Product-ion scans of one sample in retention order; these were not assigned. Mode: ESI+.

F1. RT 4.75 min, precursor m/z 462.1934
84.084|117 / 102.058|102 / 129.103|160 /
130.051|140 / 177.032|663 / 260.019|112 /
308.086|129 / 333.147|236 / 387.157|165 /
462.189|1000

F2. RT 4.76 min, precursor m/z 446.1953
112.111|260 / 121.105|219 / 136.071|242 /
189.125|265 / 214.123|347 / 230.946|187 /
299.142|973 / 300.131|219 / 436.072|201 /
446.197|1000

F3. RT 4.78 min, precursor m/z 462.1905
86.096|906 / 130.051|660 / 143.082|641 /
268.199|660 / 308.082|736 / 333.145|1000 /
334.155|792 / 366.144|754 / 388.152|773 /
415.163|641

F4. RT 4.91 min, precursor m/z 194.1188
98.985|109 / 113.964|113 / 128.983|98 /
133.090|172 / 135.043|70 / 161.066|55 /
174.986|141 / 182.042|168 / 191.070|148 /
194.120|1000

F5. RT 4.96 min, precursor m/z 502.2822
76.021|120 / 179.043|130 / 189.128|102 /
308.091|1000 / 323.233|100 / 448.250|132 /
466.220|110 / 466.264|322 / 467.267|127 /
484.215|122

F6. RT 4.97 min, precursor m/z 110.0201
77.004|304 / 77.999|246 / 82.999|246 /
87.004|1000 / 90.101|109 / 96.008|210 /
98.026|326 / 99.012|551 / 99.946|174

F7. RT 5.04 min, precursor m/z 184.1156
77.006|377 / 81.071|215 / 97.968|208 /
143.093|377 / 144.027|196 / 156.140|260 /
161.100|404 / 162.035|208 / 179.111|208 /
184.115|1000

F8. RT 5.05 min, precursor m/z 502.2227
156.028|133 / 162.024|302 / 179.051|271 /
195.120|145 / 287.996|137 / 308.092|1000 /
337.041|165 / 379.971|137 / 412.679|184 /
470.159|196

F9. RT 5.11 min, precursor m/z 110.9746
77.016|161 / 79.996|161 / 82.993|222 /
87.004|1000 / 90.946|103 / 96.013|92 /
99.013|379 / 100.014|115 / 100.028|149 /
108.024|107

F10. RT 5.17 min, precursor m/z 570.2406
86.100|140 / 161.064|101 / 457.189|99 /
526.515|92 / 529.461|99 / 534.228|131 /
552.243|123 / 554.273|129 / 555.277|112 /
570.244|1000

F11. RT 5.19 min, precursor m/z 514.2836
126.023|556 / 208.065|366 / 212.150|315 /
335.236|1000 / 353.248|504 / 460.249|569 /
478.257|704 / 479.255|310 / 496.266|509 /
514.288|713

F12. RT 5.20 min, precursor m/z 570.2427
86.097|275 / 171.084|158 / 209.099|158 /
284.892|203 / 381.167|171 / 457.821|171 /
552.227|162 / 552.811|189 / 554.288|176 /
570.245|1000

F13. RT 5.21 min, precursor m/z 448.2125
123.116|93 / 162.022|234 / 199.115|112 /
200.115|100 / 216.144|98 / 301.071|98 /
301.158|1000 / 302.163|136 / 446.302|122 /
448.213|691

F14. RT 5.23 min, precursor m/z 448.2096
136.063|106 / 179.048|239 / 189.033|106 /
258.117|115 / 301.159|670 / 302.157|161 /
373.191|117 / 446.297|230 / 446.358|347 /
448.208|1000

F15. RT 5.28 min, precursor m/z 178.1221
98.976|96 / 116.002|93 / 117.129|132 /
129.067|87 / 133.098|81 / 149.076|99 /
158.996|99 / 170.968|81 / 172.012|81 /
178.125|1000

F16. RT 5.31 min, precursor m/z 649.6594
86.097|248 / 101.069|272 / 120.080|685 /
129.105|393 / 139.086|262 / 221.130|1000 /
249.121|495 / 250.128|277 / 644.944|257 /
649.666|422

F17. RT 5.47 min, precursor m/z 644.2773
500.223|84 / 518.228|174 / 519.236|77 /
536.237|315 / 554.246|1000 / 554.533|41 /
555.251|251 / 556.251|140 / 572.257|208 /
641.334|39

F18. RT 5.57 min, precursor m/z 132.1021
75.010|78 / 86.095|449 / 87.100|95 /
89.015|91 / 90.902|41 / 105.023|57 /
113.964|203 / 114.053|98 / 132.100|1000

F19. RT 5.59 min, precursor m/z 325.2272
91.053|227 / 123.081|212 / 135.000|242 /
166.094|333 / 217.121|242 / 224.057|242 /
261.960|273 / 285.112|326 / 301.014|235 /
325.230|1000

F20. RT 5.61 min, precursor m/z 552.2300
219.998|39 / 488.220|37 / 489.216|41 /
490.237|40 / 516.210|59 / 534.223|207 /
535.228|38 / 536.241|62 / 543.227|37 /
552.230|1000

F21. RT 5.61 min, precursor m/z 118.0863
90.904|55 / 118.087|1000

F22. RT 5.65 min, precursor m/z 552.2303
408.220|33 / 518.225|36 / 518.261|46 /
524.242|33 / 526.996|56 / 534.220|123 /
536.231|81 / 538.250|45 / 550.222|44 /
552.230|1000

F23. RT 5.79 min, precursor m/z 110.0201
77.999|707 / 80.010|320 / 87.005|1000 /
88.966|280 / 96.013|493 / 98.026|613 /
99.011|387

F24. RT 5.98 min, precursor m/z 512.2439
126.022|198 / 209.135|107 / 213.165|109 /
237.129|114 / 319.241|91 / 337.254|328 /
462.270|1000 / 480.276|332 / 498.284|244 /
512.244|231

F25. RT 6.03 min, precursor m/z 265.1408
87.027|23 / 123.093|36 / 136.065|33 /
162.040|23 / 190.940|33 / 193.985|25 /
219.958|28 / 242.048|28 / 249.201|22 /
265.142|1000

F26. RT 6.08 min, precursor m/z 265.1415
129.075|110 / 151.076|132 / 155.103|128 /
155.948|119 / 192.056|163 / 215.141|115 /
219.946|141 / 219.979|110 / 263.238|110 /
265.142|1000

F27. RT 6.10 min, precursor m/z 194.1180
117.093|93 / 135.044|143 / 141.040|107 /
144.151|143 / 165.013|97 / 172.053|100 /
173.094|133 / 184.994|100 / 185.017|163 /
194.120|1000

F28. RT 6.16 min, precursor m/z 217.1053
80.952|155 / 133.936|159 / 146.020|146 /
152.910|164 / 157.978|132 / 170.029|155 /
170.880|146 / 173.050|182 / 176.972|223 /
217.108|1000

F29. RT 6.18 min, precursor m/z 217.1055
110.080|114 / 125.023|114 / 140.000|134 /
155.978|171 / 182.016|98 / 192.978|98 /
194.115|175 / 198.155|114 / 199.062|118 /
217.104|1000

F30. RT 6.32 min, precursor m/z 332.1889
120.083|68 / 131.087|80 / 165.131|68 /
184.120|73 / 212.111|196 / 230.119|148 /
264.052|73 / 315.131|75 / 319.169|75 /
332.191|1000

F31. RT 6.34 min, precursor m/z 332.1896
119.087|101 / 153.094|111 / 171.006|105 /
178.078|186 / 212.111|170 / 230.124|180 /
275.081|108 / 309.962|118 / 310.939|167 /
332.188|1000

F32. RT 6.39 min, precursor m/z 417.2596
111.118|94 / 162.012|82 / 313.021|88 /
320.135|116 / 323.209|94 / 346.986|119 /
360.281|85 / 408.163|96 / 409.137|122 /
417.262|1000

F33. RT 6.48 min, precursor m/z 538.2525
465.256|49 / 498.519|31 / 502.232|235 /
503.246|38 / 504.236|36 / 520.244|225 /
521.199|29 / 521.242|49 / 522.288|32 /
538.252|1000

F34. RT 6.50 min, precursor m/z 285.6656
185.133|125 / 189.090|118 / 200.116|141 /
206.116|528 / 215.119|971 / 224.127|1000 /
233.131|410 / 254.144|216 / 263.152|493 /
274.157|347

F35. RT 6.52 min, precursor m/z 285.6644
159.117|215 / 203.100|178 / 215.121|436 /
224.126|884 / 225.158|142 / 233.133|326 /
254.148|329 / 263.148|1000 / 272.153|351 /
274.158|473

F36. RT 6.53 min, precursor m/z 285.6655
109.897|361 / 215.122|583 / 224.123|1000 /
233.131|382 / 251.140|340 / 254.148|639 /
263.153|743 / 266.146|285 / 272.153|972 /
274.155|479

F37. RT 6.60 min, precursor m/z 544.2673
498.486|62 / 502.236|34 / 507.502|53 /
508.002|48 / 508.243|46 / 523.252|32 /
526.254|29 / 541.262|49 / 542.252|63 /
544.267|1000

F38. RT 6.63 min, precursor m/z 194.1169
98.982|97 / 135.005|57 / 135.047|261 /
135.966|80 / 146.993|67 / 152.975|144 /
177.092|70 / 194.120|1000

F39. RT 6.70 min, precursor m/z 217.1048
151.935|130 / 152.976|108 / 158.013|97 /
174.989|115 / 176.955|97 / 177.017|93 /
194.010|97 / 195.009|119 / 205.076|100 /
217.105|1000

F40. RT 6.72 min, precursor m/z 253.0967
137.989|147 / 163.972|119 / 189.016|138 /
207.162|147 / 220.036|138 / 237.134|128 /
238.027|170 / 238.075|1000 / 239.069|220 /
253.094|895

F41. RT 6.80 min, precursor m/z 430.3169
86.033|128 / 114.994|135 / 169.991|139 /
241.195|135 / 287.220|203 / 329.183|124 /
382.254|117 / 413.318|165 / 428.276|180 /
430.318|1000

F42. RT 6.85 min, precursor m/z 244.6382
81.071|142 / 107.088|121 / 194.108|74 /
195.039|84 / 196.085|91 / 206.116|137 /
215.121|79 / 224.128|663 / 233.127|468 /
242.136|1000

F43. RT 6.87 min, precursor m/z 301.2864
107.056|27 / 181.032|35 / 183.179|60 /
240.135|40 / 240.232|1000 / 241.003|31 /
241.232|163 / 251.095|38 / 255.052|33 /
301.282|521

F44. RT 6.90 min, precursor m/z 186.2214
81.069|88 / 84.959|88 / 98.973|113 /
136.024|138 / 136.974|138 / 144.976|109 /
156.132|193 / 163.112|88 / 171.098|96 /
186.223|1000

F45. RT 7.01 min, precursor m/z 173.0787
97.064|116 / 98.060|99 / 113.926|103 /
131.004|95 / 131.927|141 / 132.004|62 /
140.031|161 / 151.941|103 / 163.047|128 /
173.079|1000

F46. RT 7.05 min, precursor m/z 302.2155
85.103|518 / 153.052|554 / 165.167|857 /
183.064|518 / 189.171|500 / 238.975|768 /
244.139|536 / 266.997|679 / 284.937|607 /
285.191|1000

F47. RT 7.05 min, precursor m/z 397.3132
119.080|167 / 141.089|282 / 181.122|208 /
187.156|200 / 203.171|192 / 209.149|167 /
255.214|176 / 277.206|159 / 283.133|147 /
397.311|1000

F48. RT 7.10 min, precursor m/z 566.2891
114.036|205 / 160.125|162 / 197.124|144 /
269.966|155 / 308.090|169 / 334.217|245 /
419.242|576 / 491.259|169 / 492.033|201 /
566.291|1000

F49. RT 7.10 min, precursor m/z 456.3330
85.030|151 / 119.085|207 / 147.962|179 /
176.905|191 / 276.157|179 / 289.947|195 /
411.189|135 / 413.817|135 / 439.365|127 /
456.333|1000

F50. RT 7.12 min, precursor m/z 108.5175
86.504|118 / 93.728|53 / 96.010|152 /
98.512|1000

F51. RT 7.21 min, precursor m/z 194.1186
84.065|108 / 98.972|112 / 128.032|112 /
131.002|185 / 135.043|629 / 136.114|100 /
149.011|154 / 176.096|77 / 183.122|100 /
194.115|1000

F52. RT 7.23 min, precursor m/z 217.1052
98.984|166 / 115.957|107 / 139.922|93 /
142.117|107 / 152.972|90 / 181.988|110 /
196.067|141 / 198.067|90 / 204.090|93 /
217.105|1000

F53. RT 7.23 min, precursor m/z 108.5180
77.002|125 / 78.000|251 / 83.997|98 /
87.004|1000 / 96.009|92

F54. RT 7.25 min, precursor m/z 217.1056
110.966|87 / 124.006|84 / 134.966|87 /
141.888|124 / 166.144|124 / 176.018|77 /
178.970|115 / 179.961|77 / 193.118|102 /
217.105|1000

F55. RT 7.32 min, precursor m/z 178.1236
100.992|72 / 117.000|80 / 119.051|125 /
137.093|78 / 140.996|53 / 155.975|66 /
164.002|111 / 172.985|86 / 178.120|1000

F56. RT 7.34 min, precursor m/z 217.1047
107.017|153 / 108.054|165 / 121.068|93 /
126.055|113 / 132.958|113 / 133.929|210 /
134.964|105 / 174.080|105 / 195.043|125 /
217.104|1000

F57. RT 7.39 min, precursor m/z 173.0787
97.946|91 / 97.992|86 / 128.989|86 /
132.005|115 / 133.933|300 / 145.978|123 /
152.023|95 / 155.977|206 / 165.968|115 /
173.078|1000

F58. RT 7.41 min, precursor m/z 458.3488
119.091|168 / 174.986|137 / 184.063|177 /
257.104|159 / 318.043|195 / 355.009|155 /
358.902|195 / 395.867|155 / 417.281|181 /
458.354|1000

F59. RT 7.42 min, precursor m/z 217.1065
84.961|117 / 98.984|80 / 112.977|97 /
129.000|95 / 151.931|100 / 173.082|95 /
174.977|221 / 175.981|149 / 206.106|117 /
217.106|1000

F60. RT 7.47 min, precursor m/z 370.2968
97.101|111 / 139.969|119 / 162.022|119 /
184.991|119 / 209.191|139 / 256.917|111 /
268.929|111 / 279.033|160 / 338.044|152 /
370.294|1000

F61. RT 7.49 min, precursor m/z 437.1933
76.039|112 / 184.073|233 / 217.091|103 /
229.071|115 / 341.152|106 / 348.892|109 /
363.007|100 / 398.330|121 / 434.147|97 /
437.189|1000

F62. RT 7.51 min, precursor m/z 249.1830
80.948|140 / 119.091|164 / 135.076|131 /
135.935|135 / 160.965|131 / 166.944|154 /
183.018|243 / 215.008|140 / 245.092|421 /
249.181|1000

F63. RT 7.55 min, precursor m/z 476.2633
119.086|1000 / 120.089|65 / 127.040|48 /
129.051|57 / 135.080|225 / 147.066|36 /
281.135|169 / 415.213|706 / 416.216|186 /
476.261|230

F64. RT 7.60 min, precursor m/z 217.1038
130.083|117 / 140.993|104 / 147.182|104 /
153.019|114 / 156.898|101 / 158.014|104 /
160.076|101 / 175.953|97 / 182.088|120 /
217.104|1000

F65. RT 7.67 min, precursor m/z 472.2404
162.023|112 / 179.049|267 / 184.073|1000 /
185.073|120 / 308.091|581 / 398.713|116 /
463.236|717 / 463.740|355 / 464.244|120 /
472.239|705

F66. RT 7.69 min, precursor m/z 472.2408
162.023|82 / 179.048|272 / 184.074|1000 /
233.058|103 / 308.091|485 / 398.715|99 /
463.235|867 / 463.738|396 / 464.237|97 /
472.241|378

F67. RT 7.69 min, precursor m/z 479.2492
179.049|199 / 184.074|1000 / 185.080|119 /
308.090|297 / 339.289|110 / 354.214|151 /
394.159|115 / 470.243|330 / 470.737|214 /
479.245|143

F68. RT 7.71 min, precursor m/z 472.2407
130.051|74 / 179.049|218 / 184.074|1000 /
308.093|443 / 463.235|750 / 463.737|416 /
464.242|125 / 469.316|73 / 470.321|66 /
472.239|272

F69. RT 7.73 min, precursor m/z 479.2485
76.024|124 / 125.001|84 / 179.049|184 /
184.075|1000 / 185.073|93 / 308.086|148 /
470.243|478 / 470.696|83 / 470.741|109 /
479.244|117

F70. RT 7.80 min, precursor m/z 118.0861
99.979|58 / 118.088|1000

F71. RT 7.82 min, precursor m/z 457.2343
117.041|55 / 125.000|54 / 184.073|1000 /
239.249|59 / 341.701|61 / 392.720|181 /
393.220|99 / 393.714|59 / 402.143|66 /
457.235|831

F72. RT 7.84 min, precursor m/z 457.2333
84.044|74 / 124.997|85 / 184.074|540 /
240.099|84 / 341.200|75 / 383.711|60 /
384.215|93 / 392.714|90 / 393.212|69 /
457.233|1000

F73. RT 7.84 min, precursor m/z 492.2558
125.000|116 / 179.048|72 / 184.074|1000 /
185.074|66 / 186.079|53 / 308.090|206 /
427.731|56 / 483.249|151 / 483.753|55 /
492.260|209

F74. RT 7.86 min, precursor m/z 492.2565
130.048|70 / 177.033|79 / 179.048|221 /
184.072|1000 / 308.088|325 / 367.228|57 /
418.733|64 / 483.249|394 / 483.757|94 /
484.742|62

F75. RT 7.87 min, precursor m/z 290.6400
104.099|385 / 129.058|385 / 136.931|578 /
145.105|385 / 167.045|626 / 182.977|410 /
184.073|1000 / 254.997|470 / 266.955|566 /
273.105|422

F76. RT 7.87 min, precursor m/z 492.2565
125.000|107 / 162.020|69 / 179.050|155 /
184.074|1000 / 185.076|111 / 308.089|350 /
309.091|61 / 483.250|216 / 483.751|71 /
492.256|70

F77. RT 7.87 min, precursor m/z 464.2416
145.060|52 / 162.021|58 / 184.075|973 /
308.089|80 / 348.203|57 / 390.719|144 /
391.220|73 / 399.718|124 / 426.737|50 /
464.243|1000

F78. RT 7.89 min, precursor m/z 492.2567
125.000|85 / 162.020|64 / 179.048|177 /
184.073|1000 / 308.090|549 / 310.087|61 /
481.201|99 / 483.246|161 / 483.758|191 /
492.254|61

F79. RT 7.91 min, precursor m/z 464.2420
83.913|177 / 84.044|144 / 124.999|268 /
162.021|294 / 184.073|1000 / 258.101|137 /
308.106|141 / 390.715|304 / 391.215|151 /
464.243|940

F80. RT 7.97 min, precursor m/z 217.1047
100.989|85 / 129.022|92 / 133.930|92 /
149.012|113 / 155.928|102 / 161.962|102 /
177.995|102 / 191.035|130 / 194.987|235 /
217.106|1000

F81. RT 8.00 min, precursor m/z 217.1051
86.976|1000 / 133.935|914 / 135.924|914 /
156.895|828 / 172.980|886 / 190.007|800 /
196.097|828 / 199.134|800 / 205.031|800 /
211.014|914

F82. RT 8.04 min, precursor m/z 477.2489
133.104|79 / 184.070|281 / 185.079|91 /
306.283|91 / 337.276|1000 / 338.278|147 /
339.280|70 / 355.137|87 / 475.330|91 /
477.255|209

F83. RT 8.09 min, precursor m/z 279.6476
86.098|187 / 104.102|187 / 124.999|383 /
136.931|346 / 180.954|402 / 184.072|1000 /
205.093|192 / 228.976|252 / 240.101|640 /
271.152|406

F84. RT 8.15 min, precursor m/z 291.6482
123.123|417 / 125.001|741 / 155.022|315 /
165.021|296 / 184.073|824 / 185.089|315 /
191.027|306 / 240.106|565 / 249.154|1000 /
259.846|287

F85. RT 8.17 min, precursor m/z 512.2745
76.021|56 / 124.998|89 / 162.023|133 /
179.047|175 / 184.074|1000 / 185.076|74 /
233.054|50 / 308.091|335 / 503.266|132 /
509.276|60

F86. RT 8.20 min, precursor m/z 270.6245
77.006|163 / 81.068|343 / 118.920|262 /
136.932|1000 / 154.942|814 / 192.957|174 /
210.971|384 / 212.206|192 / 228.976|215 /
252.216|192

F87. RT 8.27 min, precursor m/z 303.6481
104.108|380 / 106.053|226 / 112.993|312 /
162.944|325 / 184.074|1000 / 192.960|240 /
210.972|195 / 212.243|209 / 228.977|229 /
240.099|264

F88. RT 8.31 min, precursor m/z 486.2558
76.021|141 / 125.001|80 / 179.050|145 /
184.074|1000 / 308.090|179 / 341.312|54 /
361.713|76 / 477.249|263 / 477.749|108 /
486.258|297

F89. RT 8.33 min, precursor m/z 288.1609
86.094|146 / 104.108|98 / 118.918|136 /
125.000|180 / 181.026|199 / 184.073|769 /
240.100|1000 / 241.103|90 / 268.148|454 /
277.155|749

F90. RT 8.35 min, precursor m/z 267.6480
124.999|364 / 172.953|135 / 184.073|893 /
185.081|110 / 195.142|110 / 206.951|92 /
225.983|101 / 240.102|1000 / 241.105|214 /
244.085|107

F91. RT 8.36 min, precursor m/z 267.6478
98.982|403 / 154.942|567 / 155.046|627 /
184.071|687 / 184.885|403 / 220.910|492 /
226.148|448 / 228.987|731 / 240.097|1000 /
241.121|552

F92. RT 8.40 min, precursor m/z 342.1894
86.097|128 / 94.075|101 / 170.088|94 /
184.073|808 / 193.019|114 / 223.051|91 /
240.100|165 / 247.125|86 / 313.273|94 /
342.192|1000

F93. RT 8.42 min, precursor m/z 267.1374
118.921|322 / 136.931|1000 / 154.939|329 /
172.954|352 / 192.959|199 / 210.961|296 /
228.978|246 / 247.121|153 / 256.130|249 /
265.135|163

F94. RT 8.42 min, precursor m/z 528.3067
104.107|162 / 154.942|199 / 184.072|314 /
387.287|449 / 389.302|207 / 449.192|170 /
467.208|231 / 492.238|343 / 509.784|183 /
528.313|1000

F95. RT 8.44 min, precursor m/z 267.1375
104.106|625 / 118.922|402 / 131.003|424 /
136.933|1000 / 154.943|310 / 162.949|277 /
184.075|641 / 192.957|652 / 210.974|408 /
256.132|364

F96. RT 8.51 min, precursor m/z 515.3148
86.098|157 / 104.107|610 / 105.110|60 /
146.981|76 / 162.949|57 / 313.271|177 /
459.248|1000 / 460.252|108 / 478.328|84 /
515.314|986

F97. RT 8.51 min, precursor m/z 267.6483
104.105|353 / 112.993|712 / 124.999|255 /
136.935|554 / 158.039|511 / 180.955|609 /
184.072|1000 / 202.901|228 / 210.977|217 /
251.140|245

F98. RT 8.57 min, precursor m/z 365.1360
184.076|141 / 189.089|85 / 229.216|79 /
255.923|73 / 257.135|76 / 284.144|93 /
285.788|73 / 362.719|87 / 363.208|203 /
365.136|1000

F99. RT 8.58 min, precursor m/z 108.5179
77.999|659 / 87.004|1000 / 96.009|780 /
98.953|780

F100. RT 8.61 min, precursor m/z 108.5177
77.002|525 / 78.000|800 / 85.006|325 /
86.008|600 / 87.001|1000 / 95.970|600 /
96.009|650 / 106.009|650 / 106.035|700

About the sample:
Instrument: maXis
Sample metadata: run type: pooled QC
Title: CalTech murine model autism study
